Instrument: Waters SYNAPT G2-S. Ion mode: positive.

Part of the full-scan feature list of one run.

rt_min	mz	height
9.07	131.089	1.1e3
9.07	514.531	5.6e2
9.07	248.139	4.4e2
9.07	405.161	3.7e2
9.09	184.060	3.8e2
9.11	838.300	8.6e2
9.11	819.286	6.4e2
9.11	238.155	5.4e2
9.11	248.112	4.8e2
9.11	279.096	4.6e2
9.11	749.283	3.6e2
9.13	182.081	1.6e3
9.13	223.074	1.5e3
9.13	124.087	1.3e3
9.13	358.112	1.2e3
9.13	170.092	1.1e3
9.13	189.134	5.8e2
9.13	832.236	3.7e2
9.14	134.027	1.1e3
9.14	459.195	4.5e2
9.17	275.159	5.7e2
9.17	137.045	4.4e2
9.19	236.149	9.5e2
9.21	688.166	6.6e2
9.22	290.085	1.1e3
9.22	249.143	8.8e2
9.22	672.191	6.3e2
9.22	308.097	6.1e2
9.22	273.144	4.9e2
9.22	212.237	3.7e2
9.24	684.199	5.6e2
9.24	305.145	5.3e2
9.24	533.220	4.8e2
9.24	385.146	4.6e2
9.24	290.145	4.5e2
9.24	367.170	4.2e2
9.26	284.026	4.6e2
9.26	277.140	4.0e2
9.26	198.075	3.9e2
9.26	204.086	3.9e2
9.26	839.301	3.8e2
9.27	307.058	1.8e3
9.27	271.037	1.2e3
9.27	214.016	1.1e3
9.27	261.053	7.2e2
9.27	819.285	5.2e2
9.27	321.128	5.1e2
9.27	200.038	4.2e2
9.27	285.053	3.8e2
9.29	204.032	8.3e2
9.29	138.054	7.3e2
9.29	227.109	5.5e2
9.29	331.147	4.8e2
9.29	310.138	4.8e2
9.29	140.016	4.2e2
9.29	146.044	3.9e2
9.29	212.091	3.8e2
9.31	348.138	1.8e3
9.31	128.034	6.2e2
9.31	249.083	4.5e2
9.31	200.036	4.3e2
9.31	134.027	4.1e2
9.33	341.046	1.2e3
9.33	349.135	7.1e2
9.33	238.037	5.2e2
9.33	175.121	3.8e2
9.33	270.010	3.6e2
9.34	126.055	1.8e3
9.34	210.112	1.1e3
9.34	335.155	1.0e3
9.34	256.117	4.9e2
9.36	278.087	5.2e2
9.36	759.222	4.9e2
9.36	384.069	4.6e2
9.36	760.215	4.1e2
9.36	314.036	3.8e2
9.38	534.098	1.2e3
9.38	296.097	9.3e2
9.38	264.053	6.5e2
9.38	398.068	6.1e2
9.38	298.098	4.8e2
9.38	472.164	4.0e2
9.39	250.037	1.1e3
9.39	491.085	8.9e2
9.39	507.058	8.6e2
9.39	371.057	3.8e2
9.41	238.040	5.2e2
9.41	472.145	3.7e2
9.44	381.146	6.1e2
9.44	313.015	3.7e2
9.46	334.337	9.6e2
9.46	206.044	7.8e2
9.46	277.150	7.4e2
9.46	147.112	6.8e2
9.46	170.081	6.6e2
9.46	289.149	6.2e2
9.46	244.128	5.0e2
9.46	253.154	4.7e2
9.46	315.082	4.6e2
9.47	126.055	1.7e3
